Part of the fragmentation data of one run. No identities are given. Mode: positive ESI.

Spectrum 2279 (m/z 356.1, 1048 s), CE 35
major (> 15 %): 163.0
minor (≤ 15 %): 145.1 164.0

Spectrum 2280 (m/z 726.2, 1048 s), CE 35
major (> 15 %): 355.0 362.6 417.4 418.6 489.3 513.2 517.0 565.1 579.4 633.7 636.6 645.4 659.6 702.3 707.5 709.0 710.0
minor (≤ 15 %): 294.3 372.1 508.5 644.3 662.4

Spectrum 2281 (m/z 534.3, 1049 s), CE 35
major (> 15 %): 502.3 503.3
minor (≤ 15 %): 470.3

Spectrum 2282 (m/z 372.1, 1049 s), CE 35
major (> 15 %): 355.0
minor (≤ 15 %): 132.9 192.4 222.3 236.0 256.2 259.2 260.4 292.2 308.3 327.0 338.0 339.2 340.3 343.3 353.5 359.6 361.2

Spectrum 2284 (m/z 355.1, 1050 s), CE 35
major (> 15 %): 163.0
minor (≤ 15 %): 145.0 164.1

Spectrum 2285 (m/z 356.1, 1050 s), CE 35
major (> 15 %): 163.1
minor (≤ 15 %): 145.1 164.1

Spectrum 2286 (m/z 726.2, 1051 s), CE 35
major (> 15 %): 355.1 371.8 517.2 557.8 579.7 634.5 635.8 666.8 704.3 707.5 709.0
minor (≤ 15 %): 293.2 294.4 370.4 462.3 490.2 637.4 644.3 658.3 691.1 695.9 710.2

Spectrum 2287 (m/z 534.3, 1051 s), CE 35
major (> 15 %): 502.3 503.3
minor (≤ 15 %): 470.4

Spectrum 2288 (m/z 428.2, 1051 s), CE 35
major (> 15 %): 146.1 272.1 290.1 410.0
minor (≤ 15 %): 128.0 145.2 194.1 254.2 273.1 291.3 411.2

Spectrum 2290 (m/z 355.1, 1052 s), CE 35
major (> 15 %): 163.0
minor (≤ 15 %): 145.1 164.1

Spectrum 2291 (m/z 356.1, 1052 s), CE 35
major (> 15 %): 163.0
minor (≤ 15 %): 145.1 164.0

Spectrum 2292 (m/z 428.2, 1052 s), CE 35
major (> 15 %): 146.2 272.1 290.0
minor (≤ 15 %): 128.0 145.3 194.2 218.2 254.1 273.1 410.1 411.1

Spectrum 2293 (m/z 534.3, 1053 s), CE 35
major (> 15 %): 502.4 503.3
minor (≤ 15 %): 470.4

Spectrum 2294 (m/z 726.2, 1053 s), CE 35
major (> 15 %): 355.1 371.8 468.3 487.3 517.3 549.9 581.0 634.0 635.1 636.3 645.8 691.2 706.5 709.0 711.2
minor (≤ 15 %): 308.2 407.9 441.4 547.9 629.1 649.7 680.6

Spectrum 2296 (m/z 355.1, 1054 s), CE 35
major (> 15 %): 163.0
minor (≤ 15 %): 145.1 164.1

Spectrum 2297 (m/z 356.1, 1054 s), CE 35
major (> 15 %): 163.0
minor (≤ 15 %): 145.2 164.1

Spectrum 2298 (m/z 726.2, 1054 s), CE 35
major (> 15 %): 355.0 371.4 514.7 515.8 634.4 644.9 691.4 708.5 709.2 709.8
minor (≤ 15 %): 325.3 409.5 487.8 517.1 583.1 630.1 635.4 636.1 668.3 681.4 690.0 695.4

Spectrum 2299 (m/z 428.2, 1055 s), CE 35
major (> 15 %): 146.1 272.1 290.1
minor (≤ 15 %): 128.0 145.1 194.1 254.1 264.3 273.1 291.1 410.1 411.1

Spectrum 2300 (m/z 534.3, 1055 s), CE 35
major (> 15 %): 502.3 503.3

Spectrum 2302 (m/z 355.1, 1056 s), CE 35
major (> 15 %): 163.1
minor (≤ 15 %): 145.2 164.2 193.2

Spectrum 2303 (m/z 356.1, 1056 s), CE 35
major (> 15 %): 163.1
minor (≤ 15 %): 145.1 164.1

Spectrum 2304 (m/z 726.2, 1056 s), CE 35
major (> 15 %): 293.2 355.1 371.9 401.8 407.0 452.3 490.1 635.1 691.2 695.4 708.7 709.6
minor (≤ 15 %): 518.3 563.5 607.9 644.5 650.9 682.0 692.4 698.0 703.4 710.3

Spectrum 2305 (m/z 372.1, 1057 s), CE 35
major (> 15 %): 355.1
minor (≤ 15 %): 111.1 130.2 133.3 145.1 146.9 163.3 176.4 178.2 241.2 259.2 265.1 268.5 273.4 288.8 300.0 336.2 360.3 361.7 363.3 364.0 364.9

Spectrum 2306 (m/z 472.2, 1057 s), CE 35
major (> 15 %): 163.0 220.1 222.2 293.2 310.3 453.3 454.4 455.3
minor (≤ 15 %): 165.1 221.1 223.2 234.1 236.2 239.3 311.3 356.2 383.3 396.4 401.2 413.3 452.2 456.4

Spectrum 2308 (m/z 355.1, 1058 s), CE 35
major (> 15 %): 163.1
minor (≤ 15 %): 145.1 164.1

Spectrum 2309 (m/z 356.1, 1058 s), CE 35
major (> 15 %): 163.0
minor (≤ 15 %): 145.1 164.0

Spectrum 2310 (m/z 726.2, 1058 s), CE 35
major (> 15 %): 293.4 355.0 371.8 548.9 570.0 634.0 635.2 636.3 644.0 707.8
minor (≤ 15 %): 417.6 498.3 508.5 522.1 607.9 609.0 627.6 679.0 688.2 704.5 708.5 709.3

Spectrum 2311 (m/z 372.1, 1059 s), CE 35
major (> 15 %): 355.1
minor (≤ 15 %): 140.8 147.1 151.2 189.5 192.2 193.3 231.3 232.2 237.2 257.1 260.2 302.8 309.3 327.3 328.3 336.4 349.7 354.4 356.3 358.7 363.2

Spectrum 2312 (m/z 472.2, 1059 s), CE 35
major (> 15 %): 220.2 222.2 293.2 310.3 453.3 454.3 455.3
minor (≤ 15 %): 163.1 165.2 221.2 223.2 234.1 239.1 292.6 294.3 308.2 311.4 336.3 413.2 434.3 452.3 456.4

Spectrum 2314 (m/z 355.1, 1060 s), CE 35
major (> 15 %): 163.0
minor (≤ 15 %): 145.1 164.2

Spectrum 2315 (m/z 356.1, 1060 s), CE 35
major (> 15 %): 163.1
minor (≤ 15 %): 145.1 164.1

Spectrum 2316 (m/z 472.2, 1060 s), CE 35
major (> 15 %): 222.2 293.2 310.3 455.2
minor (≤ 15 %): 163.2 165.2 220.2 223.1 234.1 239.2 251.2 292.4 294.4 308.2 311.3 336.3 396.1 413.2 452.3 453.3 454.3 456.4

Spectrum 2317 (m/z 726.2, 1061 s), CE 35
major (> 15 %): 293.2 355.1 416.9 493.0 621.7 629.0 631.7 634.4 635.3 636.1 643.4 645.1 661.3 702.9 707.4 708.6 709.5
minor (≤ 15 %): 294.1 547.9 608.2 654.1 695.3

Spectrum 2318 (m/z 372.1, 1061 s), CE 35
major (> 15 %): 355.0
minor (≤ 15 %): 129.2 163.2 177.0 187.2 209.0 281.8 285.3 314.5 315.3 326.9 329.1 349.7 353.6 360.0 363.8 364.7

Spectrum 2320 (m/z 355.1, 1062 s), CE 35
major (> 15 %): 163.0
minor (≤ 15 %): 145.1 164.1

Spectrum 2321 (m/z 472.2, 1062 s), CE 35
major (> 15 %): 222.1 293.2 310.3 455.3
minor (≤ 15 %): 163.1 165.2 220.2 223.2 234.2 235.3 239.2 251.2 294.3 308.4 311.4 336.4 413.3 452.4 453.3 454.3 456.4

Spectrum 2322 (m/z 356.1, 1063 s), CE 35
major (> 15 %): 163.1
minor (≤ 15 %): 145.1 164.1

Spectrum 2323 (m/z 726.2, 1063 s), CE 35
major (> 15 %): 408.2 417.2 486.3 530.4 549.2 625.0 629.1 634.2 635.2 636.1 637.1 644.2 645.9 666.5 667.2 671.3 693.2 695.3 707.5 708.4 709.3 710.4

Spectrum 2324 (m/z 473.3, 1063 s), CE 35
major (> 15 %): 222.2 293.3 310.3 455.3
minor (≤ 15 %): 163.1 165.1 220.2 223.2 234.2 235.3 239.2 251.2 294.3 311.3 336.3 453.8 454.4 456.3 457.3

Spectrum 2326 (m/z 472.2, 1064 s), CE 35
major (> 15 %): 222.2 293.2 310.3 455.3
minor (≤ 15 %): 163.1 164.3 165.1 220.3 221.5 223.3 234.2 235.4 239.2 251.2 294.3 308.3 311.4 336.2 452.4 453.4 454.5 456.4

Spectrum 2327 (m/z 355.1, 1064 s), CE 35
major (> 15 %): 163.0
minor (≤ 15 %): 145.1 164.1

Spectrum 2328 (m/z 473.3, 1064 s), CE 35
major (> 15 %): 222.2 293.2 310.3 455.3
minor (≤ 15 %): 163.2 165.1 166.2 220.3 223.1 224.2 234.1 239.1 251.3 294.3 308.2 311.2 336.4 454.3 456.2 457.3

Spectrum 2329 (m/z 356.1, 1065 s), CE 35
major (> 15 %): 163.1
minor (≤ 15 %): 145.1 164.1

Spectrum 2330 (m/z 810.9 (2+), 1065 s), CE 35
major (> 15 %): 666.1 680.1 736.6 737.6 788.2 1164.6
minor (≤ 15 %): 681.1 722.3 723.1 727.6 728.3 788.9 793.2 793.9 994.5 995.5 1065.5 1066.4 1165.6 1166.7 1221.6 1222.6

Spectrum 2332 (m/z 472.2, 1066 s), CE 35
major (> 15 %): 222.2 293.3 310.3 455.4
minor (≤ 15 %): 163.1 165.2 220.3 223.2 234.2 235.3 239.1 251.2 292.5 294.4 308.4 311.4 336.2 413.1 452.4 453.3 454.4 456.4

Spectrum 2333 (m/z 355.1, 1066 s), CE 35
major (> 15 %): 163.1
minor (≤ 15 %): 145.1 164.1

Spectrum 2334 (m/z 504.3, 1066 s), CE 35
major (> 15 %): 222.1 252.2 487.3
minor (≤ 15 %): 153.1 165.2 223.2 236.3 237.2 250.2 251.5 253.2 266.2 283.2 292.2 293.3 310.4 323.3 340.3 486.3 488.4

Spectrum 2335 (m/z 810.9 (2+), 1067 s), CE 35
major (> 15 %): 680.1 736.6 737.6 1164.6
minor (≤ 15 %): 308.2 456.4 665.8 666.5 681.1 722.7 728.2 788.1 789.2 793.2 794.2 994.4 1065.5 1066.6 1165.6 1166.6 1221.6 1222.6

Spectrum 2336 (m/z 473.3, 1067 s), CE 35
major (> 15 %): 222.1 293.3 310.3 455.3
minor (≤ 15 %): 163.0 165.1 220.2 223.2 234.2 235.3 236.3 239.2 251.1 294.4 311.3 336.3 435.2 454.3 456.3 457.3

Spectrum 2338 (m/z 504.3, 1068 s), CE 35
major (> 15 %): 222.1 252.2 487.3
minor (≤ 15 %): 153.1 165.1 195.1 221.5 223.1 236.1 237.1 250.3 253.2 266.2 293.4 310.3 322.2 323.3 340.3 486.3 488.4

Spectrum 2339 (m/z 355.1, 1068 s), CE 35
major (> 15 %): 163.1
minor (≤ 15 %): 145.0 164.1

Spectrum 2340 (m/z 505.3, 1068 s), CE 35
major (> 15 %): 222.1 252.2 253.2 487.3
minor (≤ 15 %): 153.1 165.2 195.2 223.2 236.2 254.3 266.2 283.2 292.2 293.4 310.4 323.4 486.4 488.3 489.4

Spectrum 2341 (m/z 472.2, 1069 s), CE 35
major (> 15 %): 222.1 293.2 310.3 455.3
minor (≤ 15 %): 163.1 165.2 220.2 223.1 234.2 235.1 239.3 294.3 308.1 311.4 336.2 354.0 413.3 452.3 453.2 454.3 456.3 462.0

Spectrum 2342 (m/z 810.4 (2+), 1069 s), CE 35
major (> 15 %): 680.1 736.6 737.6 1164.6
minor (≤ 15 %): 665.9 666.6 681.1 722.4 723.1 727.7 728.8 788.2 789.2 793.2 994.4 995.4 1065.5 1066.6 1165.6 1166.6 1221.6 1222.8

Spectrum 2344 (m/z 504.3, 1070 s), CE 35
major (> 15 %): 222.1 252.2 487.4
minor (≤ 15 %): 153.1 165.0 221.5 223.2 236.2 237.2 253.3 266.2 269.3 293.4 310.4 323.4 340.3 486.4 488.4

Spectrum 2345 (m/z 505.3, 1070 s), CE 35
major (> 15 %): 222.2 252.1 253.1 487.3
minor (≤ 15 %): 153.2 165.2 195.2 223.3 236.2 254.2 266.3 283.3 293.3 310.4 323.3 340.4 486.3 488.3 489.4

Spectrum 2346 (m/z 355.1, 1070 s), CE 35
major (> 15 %): 163.1
minor (≤ 15 %): 145.1 164.1

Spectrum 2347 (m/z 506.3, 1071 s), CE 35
major (> 15 %): 222.2 252.1 253.2 487.3
minor (≤ 15 %): 153.1 165.1 195.2 223.2 236.2 254.1 266.3 267.2 283.3 293.3 310.3 323.3 340.4 486.3 488.4 489.4

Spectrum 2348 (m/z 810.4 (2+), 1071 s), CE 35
major (> 15 %): 680.1 722.5 736.6 737.5 788.1 1164.6
minor (≤ 15 %): 308.3 666.1 666.9 681.1 723.6 727.4 728.2 789.0 793.2 795.0 1065.5 1066.7 1165.7 1166.8 1221.5 1222.9

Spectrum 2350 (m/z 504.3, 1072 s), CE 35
major (> 15 %): 222.1 252.2 487.4
minor (≤ 15 %): 153.0 165.2 195.1 221.5 223.3 236.3 237.1 253.2 266.2 283.3 292.3 293.4 310.4 323.3 340.4 486.5 488.4

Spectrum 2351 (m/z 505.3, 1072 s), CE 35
major (> 15 %): 222.1 252.1 253.1 487.3
minor (≤ 15 %): 153.1 165.1 195.2 223.2 236.2 237.3 254.3 266.2 283.3 292.0 293.2 310.3 323.4 340.2 486.3 488.3

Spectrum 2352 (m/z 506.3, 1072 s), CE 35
major (> 15 %): 222.2 252.2 253.2 487.3
minor (≤ 15 %): 153.1 165.1 223.2 236.2 237.2 254.1 266.2 267.2 283.3 292.3 293.3 310.3 323.3 340.4 486.4 488.3 489.3

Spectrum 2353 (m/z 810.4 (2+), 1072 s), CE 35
major (> 15 %): 680.1 722.7 736.6 737.5 788.1 1164.6
minor (≤ 15 %): 308.3 666.1 681.0 723.6 727.7 789.3 792.7 793.7 794.7 994.5 1065.5 1066.6 1165.6 1166.6 1221.5 1222.6

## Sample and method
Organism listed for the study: Solanum melongena
Mass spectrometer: LTQ-FT (Thermo Fisher Scientific)
Sample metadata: tissue: peel of fruit; organism: Solanum melongena; cultivar: Senryounigou
Dataset: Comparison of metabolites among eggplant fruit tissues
